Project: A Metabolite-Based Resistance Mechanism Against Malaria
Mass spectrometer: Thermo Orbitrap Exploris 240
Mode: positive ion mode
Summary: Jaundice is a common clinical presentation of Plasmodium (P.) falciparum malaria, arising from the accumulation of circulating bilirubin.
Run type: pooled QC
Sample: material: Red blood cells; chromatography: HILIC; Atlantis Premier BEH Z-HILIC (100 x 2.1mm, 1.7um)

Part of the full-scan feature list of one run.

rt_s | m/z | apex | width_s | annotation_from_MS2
451 | 103.0388 | 6.4e5 | 5 |
452 | 122.9243 | 4.4e6 | 3 |
453 | 182.0809 | 1.7e6 | 9 | C9H12NO3+
453 | 124.9224 | 1.4e6 | 4 |
453 | 279.1101 | 7.5e5 | 7 |
454 | 79.9895 | 1.1e6 | 5 |
456 | 122.9243 | 1.6e7 | 5 |
457 | 79.9896 | 1.5e6 | 5 |
458 | 124.9224 | 3.8e6 | 8 |
459 | 262.1282 | 2.1e6 | 5 | CAR 4:1;O2, C11H19NO6 [M+H]+
460 | 192.1228 | 8.1e5 | 5 |
461 | 122.9243 | 3.5e7 | 9 |
463 | 458.7694 | 1.2e7 | 9 |
463 | 626.6917 | 3.9e6 | 9 |
463 | 794.6141 | 1.1e6 | 9 |
463 | 104.0704 | 1.0e6 | 6 | gamma-Aminobutyric acid, C4H9NO2 [M+H]+
463 | 462.7652 | 9.7e5 | 9 |
463 | 546.7264 | 8.7e5 | 8 |
464 | 290.8469 | 4.8e7 | 10 |
464 | 206.8856 | 2.3e7 | 11 |
464 | 542.7305 | 8.5e6 | 9 |
464 | 374.8081 | 7.4e6 | 9 |
464 | 124.9224 | 5.3e6 | 6 |
464 | 710.6529 | 2.2e6 | 9 |
464 | 294.8430 | 1.5e6 | 10 |
465 | 131.1177 | 7.3e6 | 4 | 1-Piperazineethanol, C6H14N2O [M+H]+
465 | 79.9895 | 2.0e6 | 10 |
466 | 122.9243 | 3.3e7 | 6 |
466 | 74.0963 | 1.8e6 | 3 |
471 | 203.2227 | 2.1e6 | 30 | Spermine, C10H26N4 [M+H]+
472 | 176.1279 | 4.7e6 | 7 | C8H18NO3+
472 | 111.0915 | 1.3e6 | 6 | C6H11N2+
472 | 146.1650 | 1.3e6 | 11 | spermidine, C7H19N3 [M+H]+
473 | 74.0963 | 7.5e6 | 6 |
473 | 162.1122 | 6.0e6 | 9 | C7H16NO3+
474 | 200.0681 | 9.0e5 | 7 |
475 | 74.0963 | 7.9e6 | 5 |
476 | 111.0915 | 1.4e6 | 7 | C6H11N2+
477 | 74.0963 | 9.2e6 | 6 |
479 | 74.0963 | 9.1e6 | 4 |
479 | 229.1543 | 1.3e6 | 13 |
480 | 144.1017 | 8.5e5 | 14 | C7H14NO2+
482 | 192.1227 | 3.9e6 | 8 | C8H18NO4+
484 | 111.0915 | 1.5e6 | 5 | C6H11N2+
484 | 118.0860 | 6.6e5 | 22 |
485 | 74.0963 | 9.9e6 | 8 |
485 | 241.1543 | 1.0e6 | 27 | C12H21N2O3+
487 | 74.0963 | 9.7e6 | 4 |
494 | 176.1278 | 7.8e6 | 9 | C8H18NO3+
496 | 111.0915 | 1.3e6 | 6 | C6H11N2+
497 | 74.0963 | 1.2e7 | 7 |
497 | 177.1312 | 6.8e5 | 5 |
498 | 111.0915 | 1.5e6 | 6 | C6H11N2+
498 | 187.1075 | 7.4e5 | 4 | C8H15N2O3+
499 | 74.0963 | 9.1e6 | 4 |
502 | 713.0658 | 1.2e6 | 6 |
502 | 711.0688 | 9.8e5 | 6 |
505 | 64.0156 | 1.1e6 | 3 |
506 | 82.9447 | 9.0e5 | 3 |
506 | 74.0963 | 8.6e6 | 5 |
506 | 64.0156 | 5.3e6 | 3 |
506 | 90.9763 | 1.8e6 | 4 |
507 | 314.7789 | 1.1e6 | 4 |
507 | 196.8648 | 9.3e5 | 4 |
507 | 198.8618 | 8.4e5 | 4 |
507 | 316.7759 | 7.0e5 | 4 |
508 | 82.9447 | 5.0e6 | 5 |
508 | 206.8935 | 2.1e6 | 4 |
508 | 208.8906 | 1.4e6 | 4 |
508 | 400.8266 | 8.6e5 | 5 |
508 | 332.8394 | 8.1e5 | 4 |
508 | 334.8365 | 7.3e5 | 4 |
508 | 324.8076 | 6.9e5 | 4 |
509 | 216.9223 | 2.0e7 | 5 |
509 | 64.0156 | 1.7e7 | 6 |
509 | 80.9476 | 1.4e7 | 5 |
509 | 410.8555 | 2.1e6 | 5 |
509 | 342.8681 | 1.8e6 | 4 |
509 | 478.8427 | 1.5e6 | 5 |
509 | 344.8652 | 1.2e6 | 5 |
509 | 274.8809 | 9.4e5 | 4 |
509 | 402.8237 | 7.8e5 | 4 |
509 | 470.8109 | 6.3e5 | 4 |
510 | 90.9764 | 3.1e7 | 6 |
510 | 352.8970 | 5.8e6 | 6 |
510 | 420.8843 | 4.9e6 | 5 |
510 | 488.8715 | 3.3e6 | 6 |
510 | 284.9097 | 2.8e6 | 6 |
510 | 546.8301 | 1.1e6 | 5 |
510 | 614.8171 | 7.2e5 | 5 |
510 | 111.0914 | 6.2e5 | 4 |
511 | 226.9511 | 6.4e7 | 6 |
511 | 158.9638 | 1.4e7 | 6 |
511 | 362.9258 | 1.2e7 | 6 |
511 | 294.9384 | 9.8e6 | 6 |
511 | 430.9131 | 9.1e6 | 6 |
511 | 498.9004 | 5.1e6 | 7 |
511 | 556.8588 | 2.0e6 | 6 |
511 | 624.8460 | 1.4e6 | 6 |
511 | 692.8334 | 8.6e5 | 6 |
512 | 566.8876 | 3.2e6 | 7 |
512 | 634.8749 | 1.9e6 | 7 |
512 | 702.8622 | 1.1e6 | 7 |
512 | 770.8494 | 6.5e5 | 7 |
513 | 64.0156 | 1.4e7 | 4 |
514 | 90.9765 | 2.0e7 | 5 |
514 | 64.0157 | 1.2e7 | 7 |
514 | 111.0915 | 8.9e5 | 4 | C6H11N2+
516 | 74.0962 | 7.9e6 | 4 |
516 | 203.2227 | 1.2e6 | 13 | Spermine, C10H26N4 [M+H]+
518 | 74.0963 | 1.1e7 | 4 |
518 | 64.0156 | 4.5e6 | 5 |
518 | 111.0915 | 1.7e6 | 4 | C6H11N2+
518 | 74.0963 | 1.3e7 | 6 |
518 | 146.1650 | 7.8e5 | 16 | spermidine, C7H19N3 [M+H]+
524 | 111.0915 | 1.7e6 | 6 | C6H11N2+
527 | 74.0963 | 1.4e7 | 6 |
529 | 74.0963 | 1.4e7 | 4 |
530 | 74.0963 | 1.4e7 | 3 |
530 | 132.0653 | 1.4e6 | 4 |
530 | 245.1064 | 8.2e5 | 10 | C9H17N4O2S+
530 | 132.0765 | 1.5e6 | 3 |
532 | 74.0963 | 1.4e7 | 4 |
534 | 74.0963 | 1.3e7 | 6 |
534 | 132.0656 | 2.5e6 | 6 |
536 | 262.1282 | 1.8e6 | 6 | CAR 4:1;O2, C11H19NO6 [M+H]+
538 | 111.0915 | 1.5e6 | 4 | C6H11N2+
540 | 132.0766 | 6.3e7 | 4 |
540 | 74.0963 | 1.3e7 | 7 |
540 | 133.0735 | 6.9e5 | 8 |
541 | 154.0585 | 3.8e6 | 10 |
542 | 132.0766 | 6.9e7 | 5 |
542 | 263.1459 | 8.2e6 | 8 | C8H19N6O4+
542 | 285.1278 | 2.7e6 | 8 |
542 | 416.1971 | 2.0e6 | 9 |
542 | 90.0548 | 1.6e6 | 6 | C3H8NO2+
542 | 176.0404 | 6.6e5 | 7 |
542 | 170.0324 | 4.4e6 | 10 |
544 | 111.0915 | 1.5e6 | 11 | C6H11N2+
544 | 494.8110 | 7.2e5 | 5 |
545 | 154.0585 | 1.3e6 | 4 |
546 | 74.0963 | 1.3e7 | 4 |
548 | 74.0963 | 1.4e7 | 7 |
549 | 74.0963 | 1.4e7 | 4 |
550 | 120.0653 | 1.2e6 | 5 |
551 | 111.0915 | 1.3e6 | 3 | C6H11N2+
552 | 126.0217 | 6.3e5 | 8 | C2H7NO3S [M+H]+
553 | 120.0653 | 1.6e6 | 5 | C4H10NO3+
556 | 111.0915 | 1.3e6 | 6 | C6H11N2+
558 | 74.0963 | 1.5e7 | 11 |
560 | 111.0915 | 1.3e6 | 3 | C6H11N2+
561 | 74.0963 | 1.4e7 | 4 |
562 | 74.0963 | 1.5e7 | 4 |
564 | 74.0963 | 1.6e7 | 12 |
567 | 111.0915 | 1.3e6 | 17 | C6H11N2+
568 | 74.0963 | 1.5e7 | 4 |
568 | 279.6858 | 2.0e6 | 18 |
577 | 261.0876 | 1.8e7 | 16 | C8H18N2O4S [M+Na]+
577 | 277.0614 | 1.4e7 | 16 |
577 | 166.0530 | 8.7e5 | 7 | Methionine sulfoxide, C5H11NO3S [M+H]+
578 | 499.1859 | 1.1e7 | 15 |
578 | 533.1235 | 2.5e6 | 14 |
578 | 535.1184 | 1.1e6 | 14 |
578 | 737.7857 | 9.2e5 | 6 |
578 | 404.1513 | 8.9e5 | 9 |
578 | 285.1668 | 6.9e5 | 17 |
578 | 618.2352 | 6.8e5 | 6 |
579 | 737.2841 | 1.3e7 | 13 |
579 | 753.2581 | 3.0e6 | 13 |
579 | 771.2218 | 1.5e6 | 11 |
579 | 239.0919 | 1.1e6 | 11 |
579 | 516.1635 | 1.0e6 | 13 |
579 | 239.1206 | 8.5e5 | 10 |
580 | 74.0964 | 3.7e6 | 7 |
580 | 477.1862 | 1.3e6 | 6 |
580 | 845.3422 | 7.8e5 | 9 |
580 | 534.1214 | 7.8e5 | 15 |
580 | 853.3289 | 7.7e5 | 8 |
581 | 239.1057 | 7.5e8 | 10 |
581 | 240.1054 | 3.8e6 | 10 |
581 | 240.1025 | 3.5e6 | 10 |
582 | 477.2040 | 1.6e8 | 10 | C16H37N4O8S2+
583 | 715.3022 | 2.4e7 | 9 |
583 | 834.3512 | 1.6e6 | 6 |
583 | 530.1153 | 1.4e6 | 12 |
583 | 79.4785 | 6.8e5 | 9 |
584 | 239.1138 | 5.2e6 | 11 |
584 | 239.1184 | 1.5e6 | 9 |
584 | 477.2267 | 1.2e6 | 9 |
586 | 773.2173 | 8.4e5 | 12 |
586 | 517.1560 | 7.4e5 | 14 |
586 | 734.2776 | 7.0e5 | 11 |
587 | 74.0963 | 8.2e6 | 6 |
587 | 284.1634 | 7.0e6 | 16 |
587 | 515.1597 | 5.5e6 | 14 | C16H36KN4O8S2+
589 | 74.0963 | 1.0e7 | 6 |
589 | 283.1430 | 7.6e6 | 6 |
589 | 297.1586 | 1.9e6 | 6 |
591 | 74.0963 | 1.4e7 | 3 |
593 | 74.0963 | 1.5e7 | 6 |
593 | 111.0915 | 1.2e6 | 8 | C6H11N2+
594 | 147.0762 | 2.6e6 | 3 |
596 | 111.0915 | 1.2e6 | 8 | C6H11N2+
597 | 198.1234 | 1.4e7 | 12 |
597 | 199.1267 | 1.4e6 | 12 |
599 | 130.0497 | 4.9e6 | 5 |
600 | 169.0581 | 2.3e6 | 7 |
601 | 147.0762 | 3.0e7 | 6 | Glutamine, C5H10N2O3 [M+H]+
601 | 212.1390 | 3.3e6 | 7 | C10H18N3O2+
601 | 148.0795 | 1.7e6 | 6 |
602 | 130.0497 | 5.4e6 | 5 |
602 | 169.0582 | 2.4e6 | 5 |
602 | 185.0320 | 1.7e6 | 7 |
602 | 84.0442 | 6.5e5 | 7 |
602 | 191.0400 | 7.1e5 | 12 |
603 | 263.0823 | 6.4e5 | 10 |
605 | 236.0793 | 1.7e6 | 12 |
605 | 220.1053 | 1.5e6 | 12 |
606 | 74.0963 | 1.5e7 | 5 |
609 | 133.0606 | 1.3e6 | 3 |
610 | 74.0963 | 1.5e7 | 9 |
612 | 74.0963 | 1.4e7 | 5 |
612 | 111.0915 | 1.1e6 | 16 | C6H11N2+
614 | 133.0605 | 4.9e6 | 5 |
615 | 258.1097 | 9.6e6 | 6 | C8H21NO6P+
615 | 198.1234 | 6.2e6 | 10 |
615 | 280.0916 | 1.3e6 | 6 |
615 | 296.0655 | 1.2e6 | 6 |
617 | 74.0963 | 1.4e7 | 5 |
617 | 106.0497 | 1.2e6 | 8 |
619 | 236.0793 | 8.9e5 | 12 |
619 | 220.1053 | 7.2e5 | 13 |
620 | 74.0963 | 1.4e7 | 4 |
623 | 74.0963 | 1.4e7 | 6 |
627 | 74.0963 | 1.5e7 | 6 |
627 | 255.1007 | 6.3e5 | 8 | C8H19N2O5S+
632 | 74.0963 | 1.5e7 | 5 |
635 | 111.0915 | 1.1e6 | 6 | C6H11N2+
635 | 231.0972 | 7.0e5 | 8 | C9H15N2O5+
638 | 255.1006 | 6.6e5 | 7 |
639 | 74.0963 | 1.4e7 | 16 |
639 | 230.1132 | 6.9e5 | 7 | C9H16N3O4+
643 | 195.0795 | 6.2e5 | 8 | C6H15N2O3S+
645 | 74.0963 | 1.4e7 | 11 |
648 | 74.0963 | 1.4e7 | 4 |
648 | 111.0915 | 1.1e6 | 23 | C6H11N2+
651 | 176.1027 | 8.8e5 | 7 | Citrulline, C6H13N3O3 [M+H]+
655 | 74.0963 | 1.3e7 | 6 |
659 | 198.1234 | 2.9e6 | 9 | C9H16N3O2+
660 | 148.0602 | 1.4e7 | 7 |
660 | 130.0496 | 9.9e5 | 7 |
660 | 149.0635 | 7.9e5 | 7 |
660 | 153.0769 | 7.3e5 | 6 |
661 | 417.1974 | 1.5e6 | 6 |
664 | 74.0963 | 1.3e7 | 6 |
664 | 375.2233 | 1.7e6 | 8 |
665 | 74.0963 | 1.3e7 | 6 |
668 | 111.0915 | 9.8e5 | 7 |
671 | 74.0963 | 1.4e7 | 7 |
674 | 111.0915 | 9.1e5 | 5 | C6H11N2+
676 | 74.0963 | 1.3e7 | 5 |
677 | 74.0963 | 1.3e7 | 6 |
677 | 347.0936 | 1.4e6 | 6 | C10H23N2O7S2+
680 | 74.0963 | 1.3e7 | 4 |
680 | 308.0907 | 7.1e6 | 8 |
681 | 330.0726 | 7.1e5 | 8 |
683 | 111.0915 | 8.9e5 | 4 | C6H11N2+
684 | 74.0963 | 1.3e7 | 4 |
686 | 206.1516 | 1.3e6 | 5 |
692 | 74.0963 | 1.3e7 | 10 |
696 | 74.0963 | 1.3e7 | 4 |
700 | 74.0963 | 1.3e7 | 6 |
703 | 369.2491 | 5.3e6 | 13 | C18H33N4O4+
703 | 206.1516 | 4.7e6 | 23 |
703 | 185.1282 | 1.0e6 | 12 |
707 | 74.0963 | 1.4e7 | 4 |
707 | 111.0915 | 9.2e5 | 25 | C6H11N2+
709 | 357.2491 | 2.9e7 | 13 |
709 | 74.0963 | 1.4e7 | 15 |
709 | 179.1282 | 6.5e6 | 13 |
712 | 214.6467 | 6.9e5 | 11 |
712 | 349.0539 | 7.6e6 | 15 | Inosine-5'-monophosphate, C10H13N4O8P [M+H]+
712 | 111.0915 | 8.5e5 | 38 | C6H11N2+
713 | 134.0446 | 7.7e5 | 7 | Aspartic acid, C4H7NO4 [M+H]+
714 | 371.0357 | 7.9e5 | 17 |
720 | 74.0963 | 1.3e7 | 5 |
723 | 74.0963 | 1.2e7 | 4 |
725 | 74.0963 | 1.2e7 | 18 |
726 | 156.0765 | 7.6e6 | 9 | histidine, C6H9N3O2 [M+H]+
726 | 162.0966 | 2.4e6 | 9 |
727 | 146.1650 | 6.6e5 | 30 | spermidine, C7H19N3 [M+H]+
733 | 189.1595 | 2.2e7 | 9 | Nepsilon,nepsilon,nepsilon-trimethyllysine, C9H20N2O2 [M+H]+
733 | 190.1628 | 2.2e6 | 9 |
734 | 74.0963 | 1.2e7 | 7 |
736 | 123.0551 | 2.5e6 | 5 |
738 | 664.1154 | 1.8e7 | 7 |
738 | 73.7911 | 7.7e5 | 6 |
738 | 686.0973 | 6.9e5 | 11 |
740 | 123.0551 | 5.0e6 | 9 |
741 | 484.2759 | 1.6e6 | 12 |
745 | 242.6416 | 5.0e6 | 9 |
746 | 74.0963 | 1.2e7 | 8 |
746 | 246.1809 | 3.4e6 | 9 | C11H24N3O3+
746 | 278.0801 | 7.9e5 | 7 | C9H16N3O5S+
751 | 111.0915 | 7.2e5 | 7 | C6H11N2+
755 | 74.0963 | 1.2e7 | 7 |
763 | 74.0963 | 1.1e7 | 4 |
764 | 74.0963 | 1.1e7 | 6 |
772 | 74.0963 | 1.2e7 | 7 |
778 | 399.1439 | 9.9e5 | 7 | S-adenosyl-L-methionine, C15H22N6O5S [M+H]+
780 | 473.1190 | 3.8e6 | 7 | C14H27N4O10P2+
783 | 175.1187 | 7.2e7 | 4 |
783 | 181.1387 | 6.5e6 | 4 |
785 | 176.1157 | 1.3e6 | 7 |
785 | 349.2301 | 7.3e5 | 7 | C12H29N8O4+
785 | 175.1138 | 6.4e5 | 7 |
787 | 176.1219 | 5.2e6 | 7 |
790 | 74.0962 | 1.1e7 | 7 |
795 | 431.0720 | 6.6e5 | 7 |
800 | 147.1126 | 2.4e6 | 5 |
800 | 184.0730 | 1.0e6 | 9 | C5H15NO4P+
800 | 336.0474 | 9.9e5 | 23 | C11H14NO9P [M+H]+
804 | 147.1126 | 6.9e6 | 6 |
804 | 153.1327 | 1.6e6 | 7 |
804 | 130.0861 | 7.6e5 | 7 | C6H12NO2+
807 | 84.0806 | 8.5e5 | 9 |
811 | 74.0963 | 1.0e7 | 22 |
820 | 133.0970 | 3.0e6 | 5 |
823 | 116.0704 | 2.6e6 | 4 |
824 | 115.0864 | 2.3e6 | 4 | C5H11N2O+
825 | 146.1650 | 4.5e6 | 4 | spermidine, C7H19N3 [M+H]+
826 | 133.0970 | 2.2e7 | 6 |
826 | 184.0730 | 2.2e6 | 26 | C5H15NO4P+
826 | 70.0650 | 1.1e6 | 7 |
827 | 116.0704 | 5.6e6 | 4 |
829 | 74.0963 | 9.4e6 | 5 |
837 | 74.0963 | 9.5e6 | 27 |
837 | 184.0730 | 2.3e6 | 16 | C5H15NO4P+
843 | 74.0962 | 8.8e6 | 6 |
845 | 184.0730 | 2.3e6 | 41 | C5H15NO4P+
865 | 665.0995 | 9.0e5 | 11 |
867 | 74.0963 | 1.3e7 | 13 |
868 | 111.0914 | 7.6e5 | 145 | C6H11N2+
869 | 74.0963 | 9.2e6 | 6 |
875 | 72.0806 | 3.1e6 | 8 |
875 | 89.1071 | 1.8e6 | 7 |
882 | 74.0963 | 7.9e6 | 10 |
890 | 74.0962 | 7.5e6 | 10 |
935 | 74.0962 | 5.0e6 | 5 |
946 | 843.4999 | 8.5e5 | 8 |
947 | 796.3154 | 7.9e5 | 5 |
947 | 68.1291 | 7.8e5 | 4 |
947 | 843.8895 | 6.5e5 | 9 |
947 | 841.1672 | 5.7e6 | 70 |
947 | 890.9414 | 4.1e6 | 45 |
947 | 843.5553 | 9.7e5 | 18 |
947 | 840.3327 | 6.7e5 | 6 |
948 | 252.1627 | 1.1e6 | 9 |
948 | 889.7046 | 7.2e5 | 12 |
949 | 613.1582 | 2.1e7 | 9 |
949 | 841.2227 | 7.3e6 | 125 |
949 | 890.5882 | 3.8e6 | 75 |
949 | 68.1291 | 9.5e5 | 7 |
949 | 840.5546 | 8.4e5 | 7 |
949 | 759.3012 | 7.3e5 | 13 |
949 | 890.3526 | 7.0e5 | 14 |
950 | 841.4449 | 6.0e6 | 77 |
950 | 890.8236 | 5.6e6 | 67 |
950 | 890.8825 | 5.4e6 | 58 |
950 | 891.1768 | 1.1e6 | 12 |
950 | 841.7787 | 9.4e5 | 24 |
950 | 635.1402 | 9.3e5 | 14 |
950 | 843.7226 | 8.9e5 | 28 |
950 | 796.1578 | 7.6e5 | 23 |
950 | 721.4305 | 7.3e5 | 6 |
951 | 841.6675 | 2.1e6 | 50 |
951 | 757.0508 | 9.1e5 | 10 |
952 | 841.2783 | 8.1e6 | 82 |
952 | 890.7647 | 6.2e6 | 61 |
952 | 796.8959 | 2.7e6 | 57 |
952 | 891.0589 | 2.6e6 | 18 |
952 | 890.4700 | 2.5e6 | 13 |
952 | 757.4017 | 2.2e6 | 66 |
952 | 841.0001 | 1.8e6 | 7 |
952 | 840.4993 | 1.0e6 | 20 |
952 | 799.4748 | 8.3e5 | 8 |
953 | 841.3338 | 8.1e6 | 79 |
953 | 890.7059 | 6.0e6 | 63 |
953 | 890.6470 | 5.7e6 | 78 |
953 | 797.1590 | 4.9e6 | 132 |
953 | 797.0011 | 4.6e6 | 126 |
953 | 841.1116 | 3.8e6 | 79 |
953 | 890.5292 | 3.2e6 | 61 |
953 | 891.0003 | 2.8e6 | 68 |
953 | 757.3014 | 2.5e6 | 13 |
953 | 843.6663 | 1.2e6 | 10 |
953 | 888.1744 | 7.1e5 | 9 |
953 | 891.4104 | 6.5e5 | 6 |
954 | 841.5006 | 5.1e6 | 78 |
954 | 797.1064 | 5.0e6 | 118 |
